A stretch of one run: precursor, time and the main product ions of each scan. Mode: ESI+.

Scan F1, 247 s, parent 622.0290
85.014	7
134.066	7
137.101	8
177.092	7
213.094	15
296.131	8
399.216	7
558.024	7
579.121	7
622.029	100

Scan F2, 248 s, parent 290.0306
90.978	4
179.055	5
229.083	6
250.019	4
268.127	3
270.023	27
273.067	4
288.033	20
288.085	7
290.030	100

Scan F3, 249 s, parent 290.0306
140.033	7
179.047	5
230.046	17
245.073	9
270.025	11
273.064	89
274.067	26
288.034	13
288.086	100
290.030	64

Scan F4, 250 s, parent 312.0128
115.080	7
149.060	100
229.091	4
251.070	8
265.136	5
266.908	5
275.195	8
304.945	4
310.070	24
312.011	46

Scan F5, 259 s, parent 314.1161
105.026	11
105.049	11
149.061	100
172.133	11
199.150	13
206.797	12
210.991	12
225.082	11
242.095	15
279.038	13

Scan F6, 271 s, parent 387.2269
87.043	10
105.034	71
142.077	10
185.093	15
199.117	12
248.160	31
320.090	11
323.092	10
324.160	100
325.163	12

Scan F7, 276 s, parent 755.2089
245.076	6
267.063	100
267.104	3
268.064	18
285.074	34
286.080	7
395.092	4
511.075	3
511.141	16
512.141	7

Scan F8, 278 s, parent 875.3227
105.036	17
224.023	4
224.064	5
224.107	100
225.113	21
242.119	26
243.117	7
616.218	5
634.218	9
635.213	9

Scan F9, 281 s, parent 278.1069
85.050	7
113.057	19
115.081	6
121.027	32
152.958	7
166.052	100
167.046	6
213.066	8
213.921	10
278.103	43

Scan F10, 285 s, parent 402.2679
137.026	100
138.025	16
175.038	15
176.048	11
176.086	15
203.182	17
215.056	11
300.890	12
336.133	13
358.352	12

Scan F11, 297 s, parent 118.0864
107.525	14
118.088	100

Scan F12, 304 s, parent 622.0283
175.111	9
208.964	8
274.925	8
285.952	10
323.083	8
477.985	9
540.020	10
562.836	10
585.334	11
622.025	100

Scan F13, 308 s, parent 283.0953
81.070	9
105.037	8
182.077	11
208.115	10
214.042	14
238.085	11
240.131	8
266.149	8
267.142	8
283.098	100

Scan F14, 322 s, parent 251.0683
101.057	1
236.247	1
249.260	1
251.068	100

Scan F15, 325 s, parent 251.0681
134.060	1
175.112	1
179.934	1
213.155	1
251.068	100

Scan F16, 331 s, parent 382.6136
129.068	18
211.073	17
257.070	42
266.071	100
275.073	23
285.047	20
303.055	42
313.148	20
371.106	83
380.108	29

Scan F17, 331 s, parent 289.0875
175.041	30
229.088	100
230.083	21
245.005	16
248.064	26
251.068	40
257.067	29
266.073	88
275.077	93
285.048	18

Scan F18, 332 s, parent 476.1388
229.085	87
230.091	15
251.068	100
252.068	5
266.072	6
269.077	22
315.231	4
371.104	7
380.109	5
476.142	4

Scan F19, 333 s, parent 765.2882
229.084	9
230.089	4
251.068	14
385.196	5
534.251	3
537.209	100
538.214	26
539.220	9
648.245	10
648.749	5

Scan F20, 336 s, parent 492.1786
251.042	3
251.071	9
264.100	100
265.101	12
269.082	7
282.110	14
283.108	4
305.128	3

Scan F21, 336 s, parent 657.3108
125.098	3
187.095	3
245.136	5
267.122	4
329.085	2
413.180	16
414.180	3
429.123	3
453.206	6
657.310	100

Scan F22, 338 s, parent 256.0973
193.039	6
205.046	7
211.952	5
213.074	10
217.053	5
227.068	11
241.071	14
242.082	7
252.077	7
256.098	100

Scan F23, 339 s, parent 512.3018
217.051	8
221.142	6
251.083	6
261.171	5
281.076	14
299.094	7
403.221	10
405.228	6
444.135	7
512.298	100

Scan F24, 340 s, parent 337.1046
132.985	4
176.069	3
190.076	4
203.075	3
210.103	4
227.058	4
229.084	4
289.207	4
335.133	6
337.103	100

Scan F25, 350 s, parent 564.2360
181.089	5
196.114	7
259.096	32
260.101	6
281.079	31
299.091	7
304.155	8
306.147	100
307.150	23
324.157	7

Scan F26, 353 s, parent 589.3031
205.052	14
288.138	19
306.151	100
307.147	49
308.161	30
337.101	16
355.086	18
359.231	16
419.657	19
519.952	16

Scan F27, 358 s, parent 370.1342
105.067	15
140.058	20
161.129	14
230.081	18
248.979	14
271.013	14
313.135	14
327.162	27
349.075	24
370.134	100

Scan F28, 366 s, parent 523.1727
260.100	3
261.103	4
265.084	100
266.088	14
281.079	18
299.092	6

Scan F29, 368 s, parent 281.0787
102.008	1
167.074	1
181.085	1
182.088	1
201.049	1
210.087	1
238.124	1
281.078	100

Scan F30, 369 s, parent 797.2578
281.079	100
282.082	15
296.081	14
299.089	29
416.120	28
536.161	51
536.662	31
537.162	10
539.168	34
540.171	11

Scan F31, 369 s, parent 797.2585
281.079	100
282.081	15
299.090	27
300.094	3
322.106	3
536.160	5
539.169	36
540.172	13

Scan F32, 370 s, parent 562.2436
81.032	17
163.149	6
205.047	6
243.172	38
244.175	9
259.097	100
260.096	12
303.193	88
304.155	29
304.195	14

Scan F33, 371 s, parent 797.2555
184.223	3
270.075	3
281.079	100
282.080	17
283.093	3
299.090	22
300.095	7
539.169	36
540.169	7

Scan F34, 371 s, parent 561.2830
193.052	9
243.174	25
244.072	13
259.097	100
260.102	11
303.194	49
304.155	19
304.191	8
337.109	17
339.185	9

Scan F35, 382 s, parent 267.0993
96.099	5
135.000	4
167.033	7
181.083	6
182.084	7
189.053	5
242.051	6
251.207	7
264.966	6
267.103	100

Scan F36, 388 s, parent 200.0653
140.048	32
145.111	28
149.008	28
155.084	26
165.069	38
176.976	35
177.049	100
186.051	27
193.069	37
197.058	34

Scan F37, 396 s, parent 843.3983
187.097	9
245.136	13
324.126	24
354.129	26
355.141	7
413.177	12
453.207	12
599.272	13
685.185	6
843.399	100

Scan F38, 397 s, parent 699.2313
324.079	7
324.125	18
346.104	60
347.113	17
354.132	19
376.040	8
376.116	100
377.115	30
650.188	7
668.196	7

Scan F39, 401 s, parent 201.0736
102.090	17
114.976	20
150.031	17
158.016	16
169.059	16
177.813	19
177.962	16
178.058	100
187.062	61
201.074	79

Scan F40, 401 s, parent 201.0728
102.094	24
121.101	23
145.105	24
148.049	25
158.970	28
159.052	21
178.057	100
178.184	32
187.061	32
201.070	50

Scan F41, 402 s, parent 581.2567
125.096	2
191.986	2
227.121	2
337.107	18
337.140	7
338.102	2
355.139	7
395.170	5
579.253	4
581.257	100

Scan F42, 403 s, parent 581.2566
169.088	3
187.094	3
195.054	2
337.101	7
395.168	6
536.168	2
561.299	5
567.343	2
579.254	17
581.258	100

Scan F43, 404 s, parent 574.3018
95.051	24
187.103	17
231.067	24
259.093	16
287.122	22
313.146	17
367.193	41
455.207	32
557.274	100
558.292	27

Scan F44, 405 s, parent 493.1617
143.085	16
251.108	18
255.057	15
257.086	19
265.085	92
269.073	16
313.145	21
343.124	25
384.067	24
493.156	100

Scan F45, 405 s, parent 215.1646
85.067	30
141.069	11
170.960	14
177.050	13
194.056	27
201.056	13
203.064	100
205.074	16
212.070	65
215.162	16

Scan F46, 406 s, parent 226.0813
121.097	25
145.064	23
159.047	49
173.044	22
175.036	88
201.042	29
203.068	39
212.070	100
213.257	24
214.061	56

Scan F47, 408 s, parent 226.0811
111.990	50
159.047	50
171.045	47
175.039	100
187.040	82
201.056	64
203.065	67
211.080	55
213.056	68
213.772	45

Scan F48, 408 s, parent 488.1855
201.056	8
245.081	9
259.095	13
271.096	7
329.853	8
332.311	11
341.124	60
350.125	43
354.067	7
488.185	100

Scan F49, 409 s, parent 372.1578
131.048	100
147.074	12
250.122	68
251.129	11
257.092	15
313.147	28
333.944	12
335.125	11
341.123	35
350.134	16

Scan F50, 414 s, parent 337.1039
95.052	7
219.063	6
223.143	5
224.941	4
229.096	7
300.688	5
315.054	5
335.107	8
335.127	12
337.103	100

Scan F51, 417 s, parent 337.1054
145.062	12
151.096	8
183.115	8
212.910	9
218.065	13
219.099	8
287.878	8
319.768	15
335.121	41
337.101	100

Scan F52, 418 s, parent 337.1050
139.042	7
200.047	7
217.085	8
231.106	7
259.085	7
276.102	8
317.026	7
335.125	46
335.167	11
337.104	100

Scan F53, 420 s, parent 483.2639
182.093	8
196.110	7
200.107	100
201.110	14
244.059	11
268.164	7
272.054	8
395.218	6
428.118	5
483.268	9

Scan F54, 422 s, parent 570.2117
257.081	25
259.092	12
268.170	7
310.107	34
311.108	12
313.142	16
313.272	14
338.103	45
339.102	11
570.213	100

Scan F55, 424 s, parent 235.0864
159.021	14
160.870	15
161.033	23
166.030	16
175.034	70
177.984	14
184.038	100
203.065	70
212.072	33
235.085	37

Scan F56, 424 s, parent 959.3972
335.125	100
336.129	17
353.136	24
354.140	4
376.150	3
644.253	3
647.262	45
648.264	14

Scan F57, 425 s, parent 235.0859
147.192	15
155.085	24
166.027	18
175.038	40
184.038	100
194.067	17
196.048	16
203.067	53
212.072	28
226.061	22

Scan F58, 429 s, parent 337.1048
163.153	16
177.168	11
179.067	13
205.924	11
248.858	12
282.072	21
292.091	11
303.077	12
335.119	24
337.106	100

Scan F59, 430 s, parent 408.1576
131.050	74
132.050	18
134.097	13
264.138	75
286.114	14
287.007	10
374.361	10
377.024	12
406.163	15
408.152	100

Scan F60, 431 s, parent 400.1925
131.047	66
132.053	11
181.005	11
264.111	15
264.143	100
265.144	18
280.872	12
296.292	12
377.714	14
387.098	11

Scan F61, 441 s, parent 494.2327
167.068	16
213.054	34
222.126	11
224.144	21
260.142	24
266.152	20
406.143	11
422.169	14
476.223	56
494.233	100

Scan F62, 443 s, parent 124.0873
84.960	8
124.087	100

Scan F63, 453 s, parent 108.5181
87.003	27
96.010	7
98.513	100

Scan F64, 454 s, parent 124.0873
84.947	10
124.087	100

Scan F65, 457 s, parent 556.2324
256.056	16
257.059	8
282.084	9
284.056	24
312.126	17
340.118	21
500.169	12
501.187	8
539.264	7
556.235	100

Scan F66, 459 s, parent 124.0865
102.971	8
107.059	5
124.085	100

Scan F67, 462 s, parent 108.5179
85.007	9
86.006	16
87.005	100
95.013	28
95.990	9
96.010	81
97.012	4
99.950	5
100.099	9
105.013	7

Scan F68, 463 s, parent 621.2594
252.140	33
282.150	23
310.108	33
313.142	18
324.121	39
338.103	100
339.109	46
340.113	24
603.244	20
621.256	80

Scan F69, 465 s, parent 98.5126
86.506	31
87.006	100
98.512	95

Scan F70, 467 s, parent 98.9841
79.019	5
98.984	100

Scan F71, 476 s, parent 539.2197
229.039	13
244.060	80
251.168	8
252.176	9
272.055	100
273.062	10
274.072	7
521.200	12
523.216	8
539.220	38

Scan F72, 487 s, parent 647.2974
243.176	6
252.077	3
321.146	33
322.149	7
345.241	7
346.247	8
349.143	100
350.147	19

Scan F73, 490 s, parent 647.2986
321.145	34
322.151	7
345.238	7
346.238	4
349.141	100
350.147	22
367.144	3
447.072	3

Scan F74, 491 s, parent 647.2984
321.100	5
321.148	19
322.149	19
345.236	10
346.250	9
349.074	6
349.141	100
350.152	11
459.288	5
627.519	6

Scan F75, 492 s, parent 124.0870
84.959	8
124.088	100

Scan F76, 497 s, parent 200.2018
128.950	10
133.993	7
158.959	13
159.949	7
176.976	21
200.198	100

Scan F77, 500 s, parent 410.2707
121.030	13
164.072	18
180.065	84
248.130	5
249.134	6
336.121	5
342.201	4
364.148	9
384.661	4
410.268	100

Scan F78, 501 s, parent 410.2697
86.024	9
121.031	13
164.070	10
180.066	84
181.073	13
248.125	8
336.118	5
342.205	6
349.146	5
410.270	100

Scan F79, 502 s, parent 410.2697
106.078	4
121.028	28
164.071	18
180.065	81
181.067	6
248.127	5
346.150	4
349.143	4
399.068	5
410.267	100

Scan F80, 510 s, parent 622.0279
137.138	7
328.117	8
338.100	13
351.963	8
471.340	8
543.079	9
597.268	8
619.438	10
620.448	7
622.032	100

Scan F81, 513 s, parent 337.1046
93.071	8
133.105	11
158.073	11
214.030	9
232.857	9
249.072	9
296.334	9
335.064	9
335.162	77
337.104	100

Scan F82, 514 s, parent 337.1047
93.074	9
235.924	13
252.085	9
274.186	12
312.085	9
324.114	10
324.131	10
331.794	11
335.160	37
337.105	100

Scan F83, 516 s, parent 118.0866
96.999	5
118.087	100

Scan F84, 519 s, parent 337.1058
95.087	8
137.132	8
181.150	8
229.052	9
244.210	12
256.087	9
299.231	8
317.227	11
335.241	21
337.106	100

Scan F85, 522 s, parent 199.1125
95.083	12
128.061	20
129.076	13
133.971	13
146.962	24
156.056	14
169.065	20
171.078	12
178.940	15
199.112	100

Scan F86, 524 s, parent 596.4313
181.088	33
196.112	100
209.122	11
224.106	17
266.154	45
284.165	24
313.145	44
537.390	18
538.406	12
596.431	89

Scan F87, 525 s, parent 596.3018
181.089	40
196.111	100
238.161	44
266.157	99
284.164	36
313.144	70
493.330	25
537.395	32
538.396	27
596.299	62

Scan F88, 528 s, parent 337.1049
144.980	6
147.118	7
155.991	8
159.031	8
164.064	11
187.143	8
192.031	6
194.943	7
329.885	8
337.104	100

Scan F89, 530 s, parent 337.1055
80.947	12
83.089	11
137.138	14
189.177	10
236.075	11
240.146	11
303.074	12
315.963	11
317.166	11
337.107	100

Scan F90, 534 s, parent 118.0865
108.014	11
118.086	100

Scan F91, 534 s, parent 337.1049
95.086	11
119.087	14
219.833	13
229.070	10
244.852	11
253.027	12
290.893	11
297.079	15
333.869	11
337.106	100

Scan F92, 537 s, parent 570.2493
120.086	28
270.073	25
274.067	25
313.147	21
326.138	72
345.245	30
354.133	100
355.131	28
393.294	21
512.167	22

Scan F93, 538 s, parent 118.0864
116.973	15
117.903	5
117.958	9
117.974	8
118.086	100

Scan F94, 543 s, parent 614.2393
257.087	20
271.088	9
286.072	9
302.104	32
306.135	9
313.140	15
320.122	8
368.152	9
611.246	8
614.235	100

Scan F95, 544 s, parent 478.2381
213.054	7
220.114	13
234.126	14
235.136	12
250.160	100
251.161	21
260.142	4
316.205	11
422.178	13
478.237	90

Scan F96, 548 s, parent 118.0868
115.256	9
118.087	100

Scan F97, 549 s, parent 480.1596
167.053	20
184.108	18
223.063	80
224.066	18
225.043	48
226.043	24
281.054	27
297.086	49
299.061	100
371.107	26

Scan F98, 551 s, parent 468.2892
181.089	24
183.111	13
196.111	100
197.111	21
236.144	19
252.175	97
253.178	14
394.211	12
412.230	76
468.292	91

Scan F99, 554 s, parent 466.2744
205.089	10
207.088	8
220.113	19
234.124	10
235.134	25
238.164	9
250.157	83
251.165	12
441.844	7
466.274	100

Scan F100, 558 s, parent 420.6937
291.080	7
313.150	9
332.117	51
341.080	8
341.123	100
343.112	8
350.128	66
359.130	10
375.654	8
419.159	20

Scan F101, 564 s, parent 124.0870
113.960	9
124.086	100

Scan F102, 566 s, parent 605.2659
196.114	8
248.136	7
250.160	9
310.110	10
338.102	42
339.108	12
350.143	7
587.254	32
588.265	7
605.266	100

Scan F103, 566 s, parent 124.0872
115.961	10
124.087	100

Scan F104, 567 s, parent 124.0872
78.042	8
124.087	100

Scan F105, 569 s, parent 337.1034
80.949	11
83.016	8
279.313	8
288.355	8
293.990	7
299.152	11
303.088	6
335.126	9
335.168	6
337.107	100

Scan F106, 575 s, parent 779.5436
152.119	11
189.054	10
226.961	8
355.131	14
401.268	100
402.272	27
403.221	13
537.275	11
608.974	8
777.265	11

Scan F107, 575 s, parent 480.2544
181.090	17
184.115	13
196.114	49
213.055	9
252.175	100
253.178	13
318.221	14
424.193	56
425.193	12
480.255	35

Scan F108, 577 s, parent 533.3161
220.111	7
221.117	3
234.128	10
235.136	12
250.159	100
251.163	19
445.263	3
533.314	4

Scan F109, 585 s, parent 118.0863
94.860	7
118.087	100

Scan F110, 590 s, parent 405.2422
107.086	14
163.150	19
189.055	62
217.085	11
255.102	37
269.122	20
281.126	12
297.160	15
403.189	100
405.243	21

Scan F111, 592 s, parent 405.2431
131.051	13
163.151	28
189.057	80
229.086	17
255.102	76
256.105	15
269.119	17
281.124	17
403.189	100
405.241	22

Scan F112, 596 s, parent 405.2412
163.150	64
189.056	100
199.041	30
203.068	50
243.100	32
255.104	96
256.108	32
269.116	79
282.117	22
405.244	22

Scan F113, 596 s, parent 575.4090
86.096	100
199.186	22
211.142	22
227.174	59
235.136	37
250.164	65
324.228	43
445.332	20
518.857	44
519.363	40

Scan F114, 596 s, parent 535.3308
180.084	4
181.090	10
182.094	4
184.113	4
196.113	19
250.163	5
252.175	100
253.178	22
447.277	5
535.328	4

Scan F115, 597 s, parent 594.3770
246.134	5
311.692	5
406.755	8
445.205	7
462.237	7
533.254	5
534.272	5
587.093	6
587.580	5
594.377	100

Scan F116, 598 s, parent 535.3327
181.088	7
196.114	14
252.175	100
253.179	22
447.280	4
535.333	7

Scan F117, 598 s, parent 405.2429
163.148	22
175.039	15
189.054	100
199.040	10
203.071	22
229.090	10
243.108	10
255.102	95
269.116	54
405.243	45

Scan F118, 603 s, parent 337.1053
99.119	13
123.041	16
128.956	15
183.109	15
241.219	23
258.185	13
307.297	17
322.162	12
335.192	30
337.105	100

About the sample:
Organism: Citrus sinensis
MS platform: maXis 4G
Preparation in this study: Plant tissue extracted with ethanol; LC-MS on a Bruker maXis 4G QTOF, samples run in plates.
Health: Sick
Material: Roots
Genotype: rootstock: Swingle
Hlb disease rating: 3.5
Strain: Hamlin
Project: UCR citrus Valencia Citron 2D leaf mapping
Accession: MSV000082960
